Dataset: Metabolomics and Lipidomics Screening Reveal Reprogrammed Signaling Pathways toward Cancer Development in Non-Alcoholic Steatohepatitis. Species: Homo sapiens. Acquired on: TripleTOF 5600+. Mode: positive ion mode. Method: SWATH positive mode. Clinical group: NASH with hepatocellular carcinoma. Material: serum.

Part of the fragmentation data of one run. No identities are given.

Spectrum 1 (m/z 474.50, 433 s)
strong (>30%): 341.0171 422.0314 429.0866 445.1172 445.2638 447.1188 451.1783 463.1567 463.2899 464.2926 469.2052
medium (5-30%): 446.1224 453.2329 467.2473

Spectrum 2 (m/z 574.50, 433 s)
strong (>30%): 167.0284 277.0352 324.0605 396.0442 555.0556
medium (5-30%): 156.0234 325.0638 368.0486 374.0402 390.0098 397.0484 398.0417 556.0583 557.0552

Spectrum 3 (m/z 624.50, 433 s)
strong (>30%): 415.2537 455.9825 608.3177 609.3078 610.1866 612.1843 613.2601 614.9900 616.3693 617.3740 622.2906
medium (5-30%): 355.0672 429.2310 611.1850

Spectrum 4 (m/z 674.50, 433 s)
strong (>30%): 654.3389 656.3577 670.3263 672.3326
medium (5-30%): 616.3746 636.9775 651.3169 652.9462 655.3389 657.3508 659.2919 665.2211 668.3450 668.9382

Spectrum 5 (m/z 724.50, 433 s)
strong (>30%): 636.9697 642.3716 652.9377 653.9437 701.3654 703.1728 703.2921 707.3474 710.9138 711.2543 711.3804 712.3502 713.3366 715.3017

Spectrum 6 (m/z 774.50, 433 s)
strong (>30%): 727.4434 728.4374 751.4247 765.4081 766.4135 767.4240 768.4191
medium (5-30%): 577.0477 593.0081 636.9731 637.9775 743.4307 761.2266 769.4294

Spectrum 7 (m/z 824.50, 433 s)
strong (>30%): 593.0021 636.9814 652.9446 694.9335 801.3376 803.3748 804.3870 809.3329 810.2411 811.8458 814.8503 818.2910 822.4305 822.7910

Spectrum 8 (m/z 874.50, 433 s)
strong (>30%): 577.0306 593.0142 593.9991 636.9625 652.9444 838.4874 851.4720 852.4671 853.4351 856.3629 860.5004 861.3776 863.2918 866.4949

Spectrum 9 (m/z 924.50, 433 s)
strong (>30%): 905.4750 906.4919
medium (5-30%): 902.3416 902.7558 903.5044 904.4045 907.4810 908.5013 910.4587 912.2766 912.5174 915.0745 917.2460 922.0531

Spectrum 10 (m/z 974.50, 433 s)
strong (>30%): 593.0007 952.1518 952.8235 957.0998 961.8958 962.1746 962.5478 962.9282 963.4103 963.4984 964.4717 964.5984 966.4635 972.6128

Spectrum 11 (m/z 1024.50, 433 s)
strong (>30%): 593.0199 1003.5452 1003.7564 1004.4739 1006.0975 1007.5272 1009.5334 1010.3173 1011.5656 1014.5932 1014.9290 1017.7267 1017.9286 1022.3143

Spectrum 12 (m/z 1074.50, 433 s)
strong (>30%): 593.0112 636.9806 1051.2964 1053.5100 1056.4886 1057.1636 1057.4796 1057.9810 1060.2146 1062.4781 1062.6807 1064.0109 1065.0101 1071.3810

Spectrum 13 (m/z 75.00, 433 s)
strong (>30%): 59.0486
medium (5-30%): 51.0228 53.0007 55.0536 58.0623 58.8657 60.0465 60.9797 61.0359 69.0443 72.0779
weak (<5%): 53.0377 56.0474

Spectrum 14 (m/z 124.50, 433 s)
strong (>30%): 58.0648 59.0490 118.0851
medium (5-30%): 59.0728 65.0378 70.0657 72.0808 73.0631 77.0395 91.0528 93.0649 114.0676 114.0890 121.0270

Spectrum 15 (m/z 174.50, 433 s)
strong (>30%): 138.0673
medium (5-30%): 83.0612 110.0721 123.0449 135.0450 139.0699 149.0245 162.1114 163.0463
weak (<5%): 69.0453 135.1028 146.0638 151.1060 170.0985

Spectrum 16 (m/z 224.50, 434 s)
strong (>30%): 85.0298 118.0654 130.0646 144.0816 146.0602 149.0245 170.0613 187.1001 188.0715 205.1584
medium (5-30%): 145.0984 147.0687 189.0729 195.0864

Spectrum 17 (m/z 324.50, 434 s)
strong (>30%): 133.0868 314.1289 318.1923
medium (5-30%): 85.0261 89.0585 157.0854 177.1125 231.0554 301.1378 305.1561 315.1329 317.1868 319.1913 321.1381

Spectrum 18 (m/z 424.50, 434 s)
strong (>30%): 384.0776 409.1803 411.2218
medium (5-30%): 125.0033 133.0859 167.0268 201.0447 227.0470 385.0825 401.2471 405.1602 406.0654 410.1833 412.2192

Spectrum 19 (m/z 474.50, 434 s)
strong (>30%): 341.0185 422.0323 429.0893 445.1177 445.2699 451.1817 453.2363 463.1600 463.2925 464.2910 467.2466 469.2002
medium (5-30%): 446.1204 470.2059

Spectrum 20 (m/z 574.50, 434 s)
strong (>30%): 167.0284 277.0392 324.0610 396.0448 555.0557 556.0582
medium (5-30%): 156.0239 241.0412 368.0490 374.0384 390.0116 397.0485 398.0441 557.0545

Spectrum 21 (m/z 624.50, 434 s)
strong (>30%): 415.2564 455.9843 608.3135 609.3210 610.1856 613.2496 614.9897 616.3717 617.3724 622.2888
medium (5-30%): 355.0709 429.2325 610.3065 611.1802

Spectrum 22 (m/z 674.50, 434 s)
strong (>30%): 652.9531 654.3412 655.3336 656.3635 670.3324 672.3416
medium (5-30%): 616.3786 636.9724 652.3516 657.3773 659.2820 668.3569 671.3115 671.3715

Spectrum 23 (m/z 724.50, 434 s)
strong (>30%): 577.0322 636.9719 642.3970 652.9514 701.2432 703.2961 705.2864 705.3770 706.3079 709.4393 710.9105 717.3124 721.3808 721.9125

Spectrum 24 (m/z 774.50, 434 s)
strong (>30%): 765.4022 766.4190 767.4216 768.4244
medium (5-30%): 636.9744 652.9437 727.4526 751.4318 753.4268 758.2228 759.2148 759.3456 769.4221 771.2938

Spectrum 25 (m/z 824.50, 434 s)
strong (>30%): 374.0345 636.9694 652.9553 803.3267 804.4158 805.3535 807.3162 811.3902 811.9635 812.3955 814.3359 817.3723 819.3688 820.3983

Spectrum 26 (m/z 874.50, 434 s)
strong (>30%): 593.0156 621.0097 652.9507 851.4260 852.5002 860.5001 863.4745 864.4868 865.4731 866.4537 870.4387
medium (5-30%): 577.5244 729.8074 838.5194

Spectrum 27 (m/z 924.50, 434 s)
strong (>30%): 905.4855 906.4916
medium (5-30%): 457.9937 637.9871 652.9619 668.9240 902.7460 904.3021 906.8265 907.5019 908.4578 910.2574 915.4767 921.9807

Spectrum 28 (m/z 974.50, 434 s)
strong (>30%): 593.0001 636.9698 652.9313 653.9280 902.7278 956.3917 960.4804 961.5180 962.1960 963.4935 967.4448 968.9232 970.9777
medium (5-30%): 710.9131

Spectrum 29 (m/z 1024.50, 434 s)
strong (>30%): 577.0362 616.0058 652.9454 1003.4812 1007.1144 1007.4354 1008.5416 1009.5230 1009.6885 1009.9000 1010.9454 1014.1498 1018.5080 1020.7821

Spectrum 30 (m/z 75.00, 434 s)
strong (>30%): 59.0492
medium (5-30%): 52.9999 55.0515 60.0416 61.0362 65.0363 67.0503 69.0434 72.0773 73.0615
weak (<5%): 51.0234 53.0388 58.0654 70.0657
